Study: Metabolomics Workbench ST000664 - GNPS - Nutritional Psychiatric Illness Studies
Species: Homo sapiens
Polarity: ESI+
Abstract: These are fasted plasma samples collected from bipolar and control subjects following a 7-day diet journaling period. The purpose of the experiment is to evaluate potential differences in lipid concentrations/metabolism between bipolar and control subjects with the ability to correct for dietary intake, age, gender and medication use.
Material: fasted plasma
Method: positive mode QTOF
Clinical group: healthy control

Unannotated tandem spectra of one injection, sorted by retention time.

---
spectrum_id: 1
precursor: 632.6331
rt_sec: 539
peak_mz: [252.2688,264.2690,282.2793,368.3886,602.6216,614.6223,630.6077,632.6306]
intensity: [65,562,109,23,41,147,16,1000]

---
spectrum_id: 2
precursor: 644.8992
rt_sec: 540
peak_mz: [341.3051,342.3087,343.3117,607.5652,608.5675,609.5685,627.5801]
intensity: [80,155,108,59,47,1000,35]

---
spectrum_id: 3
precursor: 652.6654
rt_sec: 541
peak_mz: [264.2693,265.2722,266.2754,282.2788,283.2831,616.6290,632.6237,634.6412]
intensity: [168,203,73,21,25,97,29,1000]

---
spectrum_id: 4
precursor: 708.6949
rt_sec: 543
peak_mz: [59.0635,264.2704,385.3455,409.3317,435.3488,549.4855,603.5284,632.6310,648.5678,708.6945]
intensity: [108,11,10,24,9,14,15,26,9,1000]

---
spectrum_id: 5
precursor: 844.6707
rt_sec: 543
peak_mz: [116.9693,184.0737,195.0363,217.0196,647.5599,650.5653,784.5894,786.5906,786.6259,808.5468]
intensity: [71,194,1000,59,48,64,82,147,47,50]

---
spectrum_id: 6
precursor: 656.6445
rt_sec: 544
peak_mz: [341.3037,355.3204,383.3163,439.3777,621.5812,639.5922]
intensity: [283,299,34,28,1000,39]

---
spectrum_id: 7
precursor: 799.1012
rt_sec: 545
peak_mz: [217.0182,393.0370,411.0470,587.0605,605.0744,799.1021]
intensity: [573,33,1000,58,335,191]

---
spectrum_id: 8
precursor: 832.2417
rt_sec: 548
peak_mz: [184.0761,221.0865,281.0497,341.0218,355.0692,415.0424,429.0789,503.1070,596.5954,832.2385]
intensity: [40,33,92,29,232,30,25,42,58,1000]

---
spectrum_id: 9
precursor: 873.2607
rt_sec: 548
peak_mz: [59.0631,184.0734,195.0345,576.5072,599.5078,810.5537,815.7002,855.7729,856.7487,873.2676]
intensity: [65,83,44,26,23,22,24,24,24,1000]

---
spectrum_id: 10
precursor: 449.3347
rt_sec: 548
peak_mz: [59.0639,116.9678,195.0362,196.0428,197.0408,254.0959,255.0898,255.1896,287.0563,292.9958]
intensity: [1000,173,303,252,154,143,287,128,237,171]

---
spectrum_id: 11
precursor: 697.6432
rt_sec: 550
peak_mz: [59.0625,369.3549,370.3538,580.5443,582.5500,662.6226,679.6745,679.7230,686.6479,697.6381]
intensity: [145,43,42,26,109,32,78,20,48,1000]

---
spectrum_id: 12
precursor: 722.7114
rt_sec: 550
peak_mz: [59.0624,264.2702,369.3528,607.5624,623.6498,646.6523,664.6633,704.6829,705.4944,722.7099]
intensity: [100,7,113,21,37,45,6,10,11,1000]

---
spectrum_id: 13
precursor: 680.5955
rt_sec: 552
peak_mz: [59.0631,369.3515,439.2002,495.2672,551.3289,607.3878,621.0222,662.6657,663.4538]
intensity: [57,123,41,205,254,321,20,62,1000]

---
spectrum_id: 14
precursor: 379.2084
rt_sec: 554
peak_mz: [149.0244,195.0385,214.9548,217.0167,256.9755,258.9621,276.9663,280.0950,318.9824,361.3168]
intensity: [363,302,933,1000,157,462,152,879,235,173]

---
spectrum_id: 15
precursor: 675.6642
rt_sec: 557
peak_mz: [360.3508,638.5778,640.6230,641.6915,642.0653,642.2824,642.4788,642.6703,658.6368,675.6579]
intensity: [484,66,1000,119,106,190,193,126,69,122]

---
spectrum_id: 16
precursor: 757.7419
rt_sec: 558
peak_mz: [83.0877,100.1134,337.2411,338.2441,355.2499,356.2561,398.2903,675.5878,697.5859,757.7414]
intensity: [22,431,92,71,16,17,11,255,247,1000]

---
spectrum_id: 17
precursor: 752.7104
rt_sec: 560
peak_mz: [83.0887,100.1130,323.2324,324.2419,341.2561,351.2481,351.2689,352.2553,692.5543,752.7064]
intensity: [24,261,39,21,14,14,13,23,100,1000]

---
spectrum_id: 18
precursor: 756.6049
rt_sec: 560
peak_mz: [100.1135,184.0717,337.2397,355.2496,397.2870,551.5073,636.5435,696.5781,756.6055]
intensity: [14,17,271,32,27,9,10,415,1000]

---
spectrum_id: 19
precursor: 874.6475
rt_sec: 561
peak_mz: [195.0348,217.0183,575.4981,577.5156,601.5171,680.6185,874.6461]
intensity: [23,501,30,25,23,1000,929]

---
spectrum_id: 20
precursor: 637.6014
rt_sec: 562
peak_mz: [268.3007,269.3037,286.3107,287.3134,368.3894,369.3920,619.6568]
intensity: [428,305,70,52,123,163,1000]

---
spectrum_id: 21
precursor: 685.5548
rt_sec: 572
peak_mz: [317.2067,342.3056,369.3487,370.3522,383.3524,384.3566,411.3699,649.6154,650.6109,685.5467]
intensity: [89,21,29,31,21,26,23,26,879,1000]

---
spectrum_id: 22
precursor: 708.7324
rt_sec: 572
peak_mz: [59.0626,367.3457,369.3519,409.3294,411.3629,593.5419,607.3941,673.5869,673.6748,708.7305]
intensity: [108,51,221,83,260,71,58,46,46,1000]

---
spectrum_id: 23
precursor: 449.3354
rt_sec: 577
peak_mz: [59.0629,195.0394,197.0427,253.0947,254.0909,255.0068,255.0879,362.9126,414.2856,449.3383]
intensity: [727,379,116,53,264,53,133,63,101,1000]

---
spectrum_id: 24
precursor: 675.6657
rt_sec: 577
peak_mz: [360.3533,640.6266,658.6416]
intensity: [186,1000,24]

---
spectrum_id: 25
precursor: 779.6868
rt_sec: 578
peak_mz: [59.0635,221.0490,222.0466,323.2256,379.2869,474.3304,719.5843,726.6132,744.6257,762.6443]
intensity: [95,123,82,178,311,188,803,188,1000,168]

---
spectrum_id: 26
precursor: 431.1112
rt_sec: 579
peak_mz: [116.9686,134.9769,152.9892,195.0357,237.0835,431.1127]
intensity: [172,31,20,714,1000,90]

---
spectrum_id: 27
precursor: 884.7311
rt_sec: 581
peak_mz: [573.4846,575.5005,577.5164,587.4627,597.4796,601.5253,845.6618,849.6724,867.7072,884.7339]
intensity: [225,250,77,24,18,42,23,22,148,1000]

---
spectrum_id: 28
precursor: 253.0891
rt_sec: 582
peak_mz: [59.0635,88.9366,114.9517,116.9685,134.9792,152.9892,195.0373,253.0906]
intensity: [436,30,25,756,61,37,1000,101]

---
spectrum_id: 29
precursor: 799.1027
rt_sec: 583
peak_mz: [217.0179,393.0348,411.0475,587.0601,605.0735,799.1003]
intensity: [575,29,1000,40,326,165]

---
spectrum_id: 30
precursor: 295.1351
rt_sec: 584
peak_mz: [114.9533,116.9684,134.9789,152.9885,195.0362,196.0426,237.0841]
intensity: [22,531,76,27,940,31,1000]

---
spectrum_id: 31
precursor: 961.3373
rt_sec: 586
peak_mz: [59.0622,59.0697,649.5159,818.7874,849.6580,926.7914,944.8010,961.3452]
intensity: [226,83,822,308,209,654,220,1000]

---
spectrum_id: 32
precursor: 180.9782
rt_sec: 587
peak_mz: [61.0732,98.9762,98.9899,116.9850,120.9653,121.1215,121.1303,140.0030,146.1244,164.1387]
intensity: [111,1000,220,320,122,258,122,175,134,331]

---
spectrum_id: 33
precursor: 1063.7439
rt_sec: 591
peak_mz: [116.9689,195.0356,237.0838,238.0823,827.7553,847.6536,847.7030,898.7346,947.6852,1063.7463]
intensity: [43,562,59,36,55,59,34,40,43,1000]

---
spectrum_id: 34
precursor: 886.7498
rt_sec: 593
peak_mz: [573.4861,575.5020,577.5166,599.5018,601.5153,603.5350,613.4846,869.7151,873.6885,886.7440]
intensity: [25,540,505,41,30,24,31,254,51,1000]

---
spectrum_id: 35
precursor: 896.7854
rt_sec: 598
peak_mz: [596.4750,597.4833,598.4913,599.4968,600.5060,601.5104,602.5193,603.5234,861.7145,879.7339]
intensity: [180,375,673,936,649,755,187,188,126,1000]

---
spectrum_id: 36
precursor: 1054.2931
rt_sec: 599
peak_mz: [221.0820,281.0497,355.0706,415.0356,429.0874,503.0980,503.1222,1037.2634,1037.3517,1054.2905]
intensity: [28,69,115,22,55,33,43,44,22,1000]

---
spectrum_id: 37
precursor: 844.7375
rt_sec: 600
peak_mz: [545.4534,547.4669,549.4856,571.4695,573.4825,599.4977,601.5128,809.6965,827.7058,844.7305]
intensity: [406,1000,326,166,613,833,244,132,685,644]

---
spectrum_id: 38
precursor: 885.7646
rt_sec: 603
peak_mz: [59.0633,868.7309,875.7057,882.9224,885.7527]
intensity: [181,6,27,19,1000]

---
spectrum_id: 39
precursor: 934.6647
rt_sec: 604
peak_mz: [601.5204,640.5158,849.6951,852.7075,876.7145,890.6953,916.8293,917.7427,926.7260,934.6723]
intensity: [20,16,456,25,416,27,48,19,162,1000]

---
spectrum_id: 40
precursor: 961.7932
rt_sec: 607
peak_mz: [59.0629,799.6820,876.7107,901.7234,903.7262,926.7804,961.7949]
intensity: [71,6,137,46,28,7,1000]

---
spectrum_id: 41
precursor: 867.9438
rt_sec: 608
peak_mz: [552.4966,563.7737,563.8046,564.8035,565.8271,578.5381,579.5151,579.5434,580.5259,850.8169]
intensity: [350,418,733,1000,382,750,465,345,550,368]

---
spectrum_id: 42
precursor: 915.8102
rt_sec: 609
peak_mz: [599.5009,602.5205,603.5285,604.5340,605.5401,606.5499,619.4802,897.8383,898.7558,901.7153]
intensity: [63,68,343,1000,113,171,56,117,326,369]

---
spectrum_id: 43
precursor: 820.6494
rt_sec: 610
peak_mz: [263.2375,521.4538,523.4692,547.4691,549.4850,575.4998,577.5165,603.5323,803.7098,818.1065]
intensity: [52,977,876,933,817,1000,296,443,140,68]

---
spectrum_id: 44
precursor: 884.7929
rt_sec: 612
peak_mz: [561.4868,585.4878,587.5033,589.5203,597.4880,599.5040,601.5179,625.5197,849.7334,867.7446]
intensity: [99,335,1000,486,210,688,185,103,68,514]

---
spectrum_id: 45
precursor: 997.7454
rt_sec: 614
peak_mz: [116.9677,195.0362,651.5436,851.7017,877.6945,877.7225,928.7407,937.7075,937.7421,997.7423]
intensity: [56,1000,30,69,33,90,93,47,38,901]

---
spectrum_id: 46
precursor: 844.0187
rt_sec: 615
peak_mz: [250.2549,544.5324,544.5547,544.5663,546.4522,546.5493,546.5811,547.8982,600.6032,827.7978]
intensity: [320,1000,421,393,315,473,709,315,330,291]

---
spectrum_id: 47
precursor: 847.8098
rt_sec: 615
peak_mz: [547.4713,548.4745,549.4861,550.4886,573.4872,574.4897,575.5029,576.5047,601.5187,602.5212]
intensity: [552,822,759,1000,563,888,507,832,468,871]

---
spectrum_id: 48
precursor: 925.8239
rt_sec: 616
peak_mz: [577.5087,602.5195,603.5266,604.5302,625.5121,626.5164,627.5247,628.5292,651.5258,908.7650]
intensity: [227,382,806,609,395,392,400,352,214,1000]

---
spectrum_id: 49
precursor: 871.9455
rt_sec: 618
peak_mz: [573.4864,574.4903,575.5021,576.5071,577.5193,599.5026,600.5045,601.5193,854.7299,855.7363]
intensity: [369,82,1000,44,208,705,36,242,57,304]

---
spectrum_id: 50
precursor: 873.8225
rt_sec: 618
peak_mz: [573.4848,574.4877,575.4985,576.5019,577.5160,578.5184,599.4996,600.5030,602.5186,856.7408]
intensity: [469,626,793,1000,376,495,647,904,537,926]

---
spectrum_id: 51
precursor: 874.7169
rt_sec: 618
peak_mz: [574.4904,575.4973,576.5044,577.5081,578.5217,579.5251,600.5056,601.5088,603.5253,857.7477]
intensity: [510,791,1000,975,391,383,833,900,394,846]

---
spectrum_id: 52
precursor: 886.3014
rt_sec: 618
peak_mz: [581.8400,587.4995,589.5176,599.5018,601.5223,613.9017,867.8342,868.8439,869.7493,886.2990]
intensity: [265,184,1000,465,281,130,164,121,279,559]

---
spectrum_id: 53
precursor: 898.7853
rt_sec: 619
peak_mz: [263.2375,339.2900,575.5024,599.4991,601.5136,603.5290,625.5182,863.7461,881.7526,898.7781]
intensity: [116,108,214,924,1000,379,198,196,890,603]

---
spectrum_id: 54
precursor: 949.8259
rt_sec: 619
peak_mz: [601.5190,602.5233,604.5380,626.5222,628.5340,649.5209,650.5242,652.5394,676.5405,932.7764]
intensity: [705,1000,294,248,410,301,639,458,254,976]

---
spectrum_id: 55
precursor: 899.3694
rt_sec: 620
peak_mz: [575.5032,599.5002,600.5041,601.5153,602.5187,603.5330,604.5358,625.5176,881.7574,882.7579]
intensity: [147,970,624,1000,646,396,322,142,300,583]

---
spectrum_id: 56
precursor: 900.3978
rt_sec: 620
peak_mz: [599.5029,600.5062,601.5132,602.5212,603.5268,604.5373,605.5419,626.5229,882.7627,883.7665]
intensity: [391,896,841,1000,637,322,178,107,279,486]

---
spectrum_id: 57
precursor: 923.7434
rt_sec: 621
peak_mz: [575.5033,576.5055,577.5180,578.5220,602.5210,623.5007,624.5054,649.5172,650.5214,906.7615]
intensity: [120,186,642,1000,111,164,322,163,365,332]

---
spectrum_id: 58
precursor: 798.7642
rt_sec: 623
peak_mz: [217.0188,411.0464,496.4472,523.4722,524.4778,525.4778,551.4989,552.5074,553.5084,605.0755]
intensity: [237,457,110,342,918,1000,128,394,490,120]

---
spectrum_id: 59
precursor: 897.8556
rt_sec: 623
peak_mz: [552.5078,576.5067,577.5172,598.4916,599.5019,600.5057,601.5212,602.5225,624.5072,880.7446]
intensity: [440,367,338,425,428,1000,248,332,365,788]

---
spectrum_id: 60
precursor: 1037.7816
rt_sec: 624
peak_mz: [195.0367,577.5349,853.7177,854.7298,875.7955,879.7393,880.7331,903.7420,930.7338,955.7752]
intensity: [552,28,32,55,43,1000,28,42,33,153]

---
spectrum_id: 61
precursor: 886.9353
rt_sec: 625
peak_mz: [563.4981,587.5040,589.5183,591.5333,599.5036,601.5175,613.5161,627.5287,868.8466,869.7569]
intensity: [85,566,1000,226,571,433,82,53,158,352]

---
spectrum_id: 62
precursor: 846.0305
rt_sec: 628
peak_mz: [546.5675,547.4676,549.4826,551.5016,573.4821,575.5266,577.5412,600.5071,601.5305,828.7264]
intensity: [1000,750,966,306,364,312,261,425,372,250]

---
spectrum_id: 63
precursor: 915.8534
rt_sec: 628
peak_mz: [59.0638,601.5105,609.8655,610.8718,611.8782,612.8838,613.8893,614.8890]
intensity: [257,21,28,266,1000,872,361,46]

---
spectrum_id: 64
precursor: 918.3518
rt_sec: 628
peak_mz: [611.9097,612.8839,613.8882,614.8972,615.5158,615.8955,915.3989,918.3441]
intensity: [55,317,1000,321,46,45,35,615]

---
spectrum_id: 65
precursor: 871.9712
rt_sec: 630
peak_mz: [572.5745,572.5994,573.4885,574.4946,574.5944,575.5031,576.5062,598.4904,600.5155,854.7720]
intensity: [665,258,312,539,1000,358,546,370,312,639]

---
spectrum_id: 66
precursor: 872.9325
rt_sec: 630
peak_mz: [261.2197,263.2364,551.5041,573.4836,575.5029,577.5173,599.5035,601.5200,837.7258,855.7396]
intensity: [22,28,25,339,1000,182,658,244,30,284]

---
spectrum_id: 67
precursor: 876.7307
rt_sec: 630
peak_mz: [575.5033,576.5056,577.5093,578.5205,579.5239,601.5190,602.5209,603.5239,605.5404,859.7650]
intensity: [398,925,997,842,818,337,925,1000,183,365]

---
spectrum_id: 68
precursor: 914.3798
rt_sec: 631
peak_mz: [601.5125,603.5288,608.8582,609.8670,610.8727,611.8787,612.8849,613.8922,614.8932,895.8704]
intensity: [29,28,99,846,1000,743,436,185,29,26]

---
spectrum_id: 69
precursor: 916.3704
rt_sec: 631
peak_mz: [610.8727,611.8774,612.8843,613.8903,614.8911,913.3936]
intensity: [146,1000,916,460,64,23]

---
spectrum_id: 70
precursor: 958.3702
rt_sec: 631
peak_mz: [59.0632,100.1122,601.5186,603.5396,883.7826,900.8030,955.2609,958.3713]
intensity: [69,20,17,10,19,8,6,1000]

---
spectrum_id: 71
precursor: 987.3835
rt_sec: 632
peak_mz: [88.0771,905.7532,987.3849]
intensity: [40,1000,683]

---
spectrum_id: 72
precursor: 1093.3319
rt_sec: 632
peak_mz: [116.9685,195.0346,196.0404,237.0830,997.8013,1027.8282,1028.8331,1057.8865,1093.3364]
intensity: [50,750,42,142,22,44,24,19,1000]

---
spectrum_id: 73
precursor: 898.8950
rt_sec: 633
peak_mz: [339.2908,575.5007,577.5161,599.5021,601.5161,603.5310,625.5197,627.5255,863.7417,881.7540]
intensity: [32,72,142,777,1000,219,127,33,49,438]

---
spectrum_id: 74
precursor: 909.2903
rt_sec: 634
peak_mz: [561.5104,577.5256,604.8283,605.8278,607.8522,608.8494,623.5046,891.8819,905.7542,909.2820]
intensity: [88,103,91,91,106,99,74,94,1000,292]

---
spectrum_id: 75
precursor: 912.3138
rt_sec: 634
peak_mz: [591.5267,607.8504,608.8604,609.8599,610.8652,613.5226,632.6248,894.8652,895.7661,912.3108]
intensity: [229,197,210,172,149,73,79,207,124,1000]

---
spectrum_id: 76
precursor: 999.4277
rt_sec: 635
peak_mz: [83.0944,88.0768,100.1167,195.0370,614.6149,829.7281,855.7436,856.7379,931.7784,999.4359]
intensity: [33,86,24,204,121,70,142,249,74,1000]

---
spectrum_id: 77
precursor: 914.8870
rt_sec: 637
peak_mz: [589.5204,591.5341,599.5002,601.5172,603.5341,615.5329,617.5501,627.5311,629.5452,897.7863]
intensity: [99,168,69,653,147,1000,795,211,89,327]

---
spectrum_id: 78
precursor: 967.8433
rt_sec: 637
peak_mz: [59.0626,116.1100,578.5370,882.7603,885.7468,923.7248,931.7208,931.7618,967.8354]
intensity: [59,8,11,309,19,13,17,12,1000]

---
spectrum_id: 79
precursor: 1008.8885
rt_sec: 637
peak_mz: [100.1141,369.3534,639.4756,639.5183,640.4821,640.5078,666.5159,882.7682,991.7793,1008.8936]
intensity: [52,115,44,62,111,52,55,35,31,1000]

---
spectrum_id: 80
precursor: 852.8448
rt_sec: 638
peak_mz: [550.4899,551.5022,552.5059,553.5086,577.5186,578.5209,579.5238,607.5557,835.7623,850.0597]
intensity: [43,272,667,669,328,932,1000,32,42,28]

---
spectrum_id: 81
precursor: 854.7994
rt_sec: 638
peak_mz: [551.5016,552.5040,553.5109,554.5093,555.5140,578.5227,579.5229,580.5278,581.5266,854.7968]
intensity: [22,72,138,176,94,95,231,300,208,1000]

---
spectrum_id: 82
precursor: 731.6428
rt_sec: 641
peak_mz: [59.0629,184.0746,245.1551,409.3769,528.2557,731.6467]
intensity: [388,139,8,15,35,1000]

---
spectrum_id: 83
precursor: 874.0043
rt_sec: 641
peak_mz: [574.4867,574.5906,575.5048,576.5057,599.5098,600.5039,601.5123,602.5238,856.7576,856.7975]
intensity: [321,634,656,1000,234,613,275,255,322,182]

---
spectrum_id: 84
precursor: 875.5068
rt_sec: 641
peak_mz: [263.2391,575.5024,576.5067,577.5178,578.5219,601.5190,602.5195,603.5334,604.5394,858.7640]
intensity: [29,564,979,483,811,498,1000,115,128,151]

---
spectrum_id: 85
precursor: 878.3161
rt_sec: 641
peak_mz: [575.5012,576.5074,577.5189,578.5215,579.5259,580.5381,603.5355,604.5383,605.5431,860.7787]
intensity: [46,89,562,1000,370,73,309,712,254,34]

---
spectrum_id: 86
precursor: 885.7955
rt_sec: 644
peak_mz: [195.0376,237.0836,369.3499,545.4944,601.5190,603.5319,605.5495,629.5477,867.7800,882.8839]
intensity: [155,1000,270,90,806,988,208,129,224,96]

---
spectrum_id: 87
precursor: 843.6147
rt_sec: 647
peak_mz: [116.9679,195.0359,843.6119]
intensity: [41,1000,117]

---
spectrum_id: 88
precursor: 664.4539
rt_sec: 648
peak_mz: [195.0383,369.3502,496.2689,552.3317,608.3978,629.5302,647.5148,647.5401,647.5745,664.4482]
intensity: [40,1000,56,84,125,54,46,46,38,346]

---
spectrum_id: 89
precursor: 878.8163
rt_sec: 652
peak_mz: [265.2532,551.5024,577.5146,578.5257,579.5294,605.5455,607.5566,861.7880,875.9976,878.8088]
intensity: [56,95,1000,47,909,994,41,91,69,625]

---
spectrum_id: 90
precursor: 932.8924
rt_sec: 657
peak_mz: [603.5316,604.5365,605.5382,630.5499,631.5588,632.5679,633.5773,634.5812,635.5881,915.8289]
intensity: [637,177,199,108,278,327,1000,120,193,117]

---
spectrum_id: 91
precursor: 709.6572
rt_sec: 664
peak_mz: [59.0626,237.0833,369.3528,594.5258,649.5696,692.4634,692.5283,700.9420,701.4261,709.6567]
intensity: [334,18,31,20,26,21,21,22,24,1000]

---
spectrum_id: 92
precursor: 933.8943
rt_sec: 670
peak_mz: [576.5055,603.5330,604.5345,631.5635,632.5674,633.5800,634.5836,635.5967,636.5972,660.5963]
intensity: [221,386,673,193,424,516,1000,186,448,359]

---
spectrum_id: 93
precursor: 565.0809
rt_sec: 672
peak_mz: [116.9684,195.0362,268.9464,310.9981,329.0072,353.0464,371.0540]
intensity: [25,263,33,55,135,42,1000]

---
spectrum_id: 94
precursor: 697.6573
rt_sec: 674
peak_mz: [59.0632,370.3543,397.3622,397.3851,398.3898,426.3425,580.5605,680.3903,680.4418,697.6609]
intensity: [468,189,41,526,816,64,125,54,189,1000]

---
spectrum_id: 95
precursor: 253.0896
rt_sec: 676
peak_mz: [59.0631,88.9375,114.9524,116.9687,134.9779,152.9888,195.0367,253.0887]
intensity: [446,30,25,776,73,29,1000,125]

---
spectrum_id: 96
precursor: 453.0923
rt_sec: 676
peak_mz: [217.0175,259.0653,333.1518,335.0401]
intensity: [298,1000,29,32]

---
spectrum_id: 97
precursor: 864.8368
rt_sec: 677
peak_mz: [563.5356,565.5535,577.5143,579.5344,591.5685,593.5822,847.8105]
intensity: [164,594,189,58,1000,70,137]

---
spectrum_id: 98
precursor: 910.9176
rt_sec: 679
peak_mz: [607.5663,608.5681,609.5707]
intensity: [394,965,1000]

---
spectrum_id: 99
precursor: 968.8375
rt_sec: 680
peak_mz: [575.5003,601.5242,603.5359,609.5771,669.6067,671.5796,671.6330,933.8715,951.8670,951.9174]
intensity: [70,77,180,70,803,838,1000,64,394,68]

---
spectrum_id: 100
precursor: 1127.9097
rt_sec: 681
peak_mz: [116.9670,195.0356,237.0826,429.3720,430.3819,913.8007,933.8241,1067.8370,1110.9348,1127.8942]
intensity: [31,163,1000,43,96,38,30,91,68,315]
